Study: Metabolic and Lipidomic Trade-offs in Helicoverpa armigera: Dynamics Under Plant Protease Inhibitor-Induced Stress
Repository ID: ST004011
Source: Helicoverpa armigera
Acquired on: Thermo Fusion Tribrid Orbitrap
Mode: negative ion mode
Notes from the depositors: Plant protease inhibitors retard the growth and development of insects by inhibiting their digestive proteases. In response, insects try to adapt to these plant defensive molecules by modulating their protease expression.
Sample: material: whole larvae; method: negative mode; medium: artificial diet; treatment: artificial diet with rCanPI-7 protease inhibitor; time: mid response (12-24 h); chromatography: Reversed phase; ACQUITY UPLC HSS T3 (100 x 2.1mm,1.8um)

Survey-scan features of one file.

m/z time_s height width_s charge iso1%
829.534 610 8.2e4 14 1 43
633.500 610 6.2e4 13 1 42
781.448 610 5.1e4 16 1 43
742.504 610 4.7e4 14 1 42
897.521 610 3.4e4 14 1 53
757.538 610 2.5e4 13 - -
710.485 610 2.5e4 11 - -
635.443 610 2.4e4 14 1 53
889.531 610 2.3e4 11 1 52
597.384 610 2.1e4 16 1 36
703.432 610 1.7e4 11 - -
803.463 610 1.6e4 14 - -
792.481 610 1.6e4 19 - -
694.492 610 1.2e4 13 - -
917.495 610 1.0e4 7 - -
764.555 610 1.0e4 14 - -
1085.441 610 9.8e3 13 - -
742.540 612 7.4e4 14 1 48
995.511 612 6.0e4 14 1 47
248.961 612 4.5e4 19 - -
854.519 612 3.6e4 14 - -
1063.498 612 3.4e4 14 1 66
839.507 612 3.4e4 13 1 52
880.534 612 3.1e4 14 1 47
844.538 612 2.8e4 11 1 63
849.435 612 2.8e4 14 1 46
577.510 612 2.2e4 18 - -
528.464 612 1.9e4 13 - -
811.515 612 1.9e4 13 - -
716.525 612 1.8e4 19 - -
561.453 612 1.7e4 21 - -
1131.486 612 1.6e4 16 1 61
894.516 612 1.6e4 9 - -
667.472 612 1.5e4 13 1 55
437.326 612 1.4e4 13 - -
689.514 612 1.4e4 13 - -
948.522 612 1.3e4 13 - -
917.423 612 1.3e4 13 - -
598.506 612 1.3e4 13 - -
388.118 612 1.1e4 21 - -
677.501 612 1.1e4 13 - -
985.482 612 1.0e4 7 - -
384.936 614 7.0e4 18 - -
756.520 614 6.2e4 16 1 31
768.520 614 4.9e4 14 1 45
852.503 614 3.6e4 13 1 51
588.899 614 2.2e4 18 - -
907.494 614 1.4e4 11 - -
763.455 614 1.0e4 14 - -
316.948 616 8.6e4 21 - -
452.923 616 6.4e4 18 - -
645.454 616 5.7e4 9 1 38
978.493 616 5.7e4 9 1 51
520.911 616 4.0e4 14 - -
525.454 616 3.4e4 14 1 32
840.541 616 2.5e4 16 - -
1046.480 616 2.2e4 7 1 78
306.919 616 2.0e4 13 - -
832.489 616 2.0e4 7 - -
635.424 616 1.8e4 9 - -
554.478 616 1.6e4 21 - -
383.354 616 1.6e4 14 - -
442.895 616 1.6e4 14 - -
751.516 616 1.3e4 13 - -
253.145 616 1.3e4 14 - -
539.469 616 1.2e4 20 - -
750.510 616 1.2e4 9 - -
782.536 617 7.3e4 14 1 44
720.500 617 5.2e4 13 1 42
614.501 617 3.0e4 9 1 43
789.540 617 2.1e4 7 - -
984.443 617 1.9e4 9 - -
809.521 617 1.5e4 14 - -
597.476 617 1.4e4 13 - -
828.579 617 1.3e4 13 1 58
877.217 617 1.3e4 7 - -
378.919 617 1.2e4 18 - -
925.515 617 1.2e4 18 - -
572.491 617 1.1e4 13 - -
779.536 617 9.6e3 11 - -
553.467 619 6.4e4 11 - -
540.465 619 4.7e4 12 1 38
725.486 619 4.0e4 9 1 55
916.456 619 3.9e4 7 1 55
542.436 619 3.1e4 5 - -
1010.460 619 3.0e4 5 - -
582.475 619 2.8e4 11 - -
395.354 619 2.2e4 20 - -
577.512 619 2.1e4 11 - -
603.501 619 1.5e4 16 - -
473.422 619 1.5e4 12 - -
787.564 619 1.4e4 25 - -
640.481 621 4.3e4 7 - -
681.535 621 2.5e4 14 1 34
868.470 621 2.0e4 12 - -
257.176 623 2.9e4 9 - -
501.396 625 9.4e3 21 - -
850.562 626 8.8e4 18 1 57
738.466 626 7.7e4 16 1 40
206.893 626 2.8e4 18 - -
712.469 628 4.7e4 12 1 32
738.443 628 2.0e4 19 - -
743.552 628 1.2e4 18 - -
766.518 630 8.7e4 12 - -
206.644 630 6.0e4 11 - -
833.657 630 5.4e4 9 - -
738.454 630 4.8e4 14 - -
762.529 630 4.5e4 9 - -
327.218 630 4.4e4 9 - -
206.890 630 3.6e4 23 - -
759.520 632 1.5e4 19 - -
206.646 632 1.2e4 12 - -
554.490 633 8.0e4 12 - -
206.767 633 5.3e4 12 - -
565.486 633 3.2e4 32 1 35
827.478 633 2.8e4 18 - -
833.675 633 2.3e4 25 - -
837.544 633 1.7e4 25 - -
856.574 633 1.6e4 21 - -
940.540 633 1.5e4 16 - -
911.527 633 1.5e4 21 - -
772.528 633 1.5e4 11 - -
894.531 633 1.3e4 14 - -
831.550 633 1.3e4 18 - -
559.475 633 1.2e4 32 - -
207.140 633 1.2e4 21 - -
885.552 633 1.1e4 21 - -
732.587 633 1.1e4 19 - -
206.768 635 5.6e4 16 - -
760.562 635 3.9e4 21 1 39
711.501 635 3.0e4 18 - -
826.472 635 2.5e4 21 - -
845.557 635 1.5e4 30 - -
827.465 635 1.5e4 12 - -
800.515 637 2.3e4 18 - -
1173.766 637 2.0e4 18 1 87
617.481 637 1.7e4 21 1 42
894.500 637 1.7e4 18 - -
735.528 637 1.1e4 23 - -
772.560 639 4.4e4 16 - -
910.525 639 2.8e4 28 - -
597.477 639 2.2e4 14 1 34
826.654 639 2.2e4 16 1 50
647.517 639 2.1e4 18 1 44
542.481 639 1.2e4 14 - -
834.681 639 1.2e4 20 - -
870.592 639 9.5e3 25 - -
623.493 640 7.8e4 16 1 46
671.469 640 4.8e4 23 1 45
826.640 640 3.6e4 14 1 30
956.519 640 2.3e4 27 1 46
721.503 640 2.0e4 21 - -
662.480 640 1.7e4 14 - -
827.637 640 1.6e4 14 - -
826.682 640 1.6e4 9 - -
799.554 640 1.5e4 28 - -
768.485 640 9.3e3 21 - -
813.544 642 6.8e4 21 1 41
697.485 642 4.9e4 20 - -
677.526 642 2.0e4 18 - -
790.518 642 1.7e4 34 1 56
826.692 642 1.1e4 12 - -
946.572 642 9.2e3 14 - -
836.537 644 4.4e4 30 - -
870.540 644 1.2e4 21 - -
1175.780 646 4.3e4 13 1 90
846.553 646 2.9e4 14 1 42
936.524 646 2.1e4 14 1 48
598.509 646 1.7e4 12 1 49
891.549 646 1.4e4 13 - -
508.474 646 1.4e4 9 - -
632.505 646 1.2e4 9 - -
663.487 646 1.2e4 16 - -
881.530 646 1.1e4 16 - -
856.534 648 7.2e4 14 1 50
884.521 648 6.6e4 16 1 51
794.499 648 4.1e4 11 - -
843.550 648 4.0e4 30 1 43
647.490 648 4.0e4 11 1 65
771.570 648 3.1e4 21 - -
756.482 648 2.2e4 9 1 38
952.510 648 2.1e4 13 - -
758.538 648 1.9e4 14 1 44
820.541 648 1.8e4 14 - -
997.528 648 1.7e4 13 1 45
942.474 648 1.7e4 9 - -
572.491 648 1.5e4 14 - -
902.581 648 1.3e4 16 - -
865.565 648 1.2e4 18 - -
729.558 648 1.1e4 9 - -
1168.997 648 1.0e4 7 - -
920.567 648 9.4e3 13 - -
550.486 649 8.7e4 9 1 34
671.516 649 8.6e4 13 1 38
689.527 649 7.7e4 13 1 38
1030.526 649 6.8e4 13 1 51
882.551 649 5.7e4 9 1 36
696.500 649 5.0e4 11 1 40
387.116 649 4.7e4 16 1 16
571.471 649 4.1e4 11 1 36
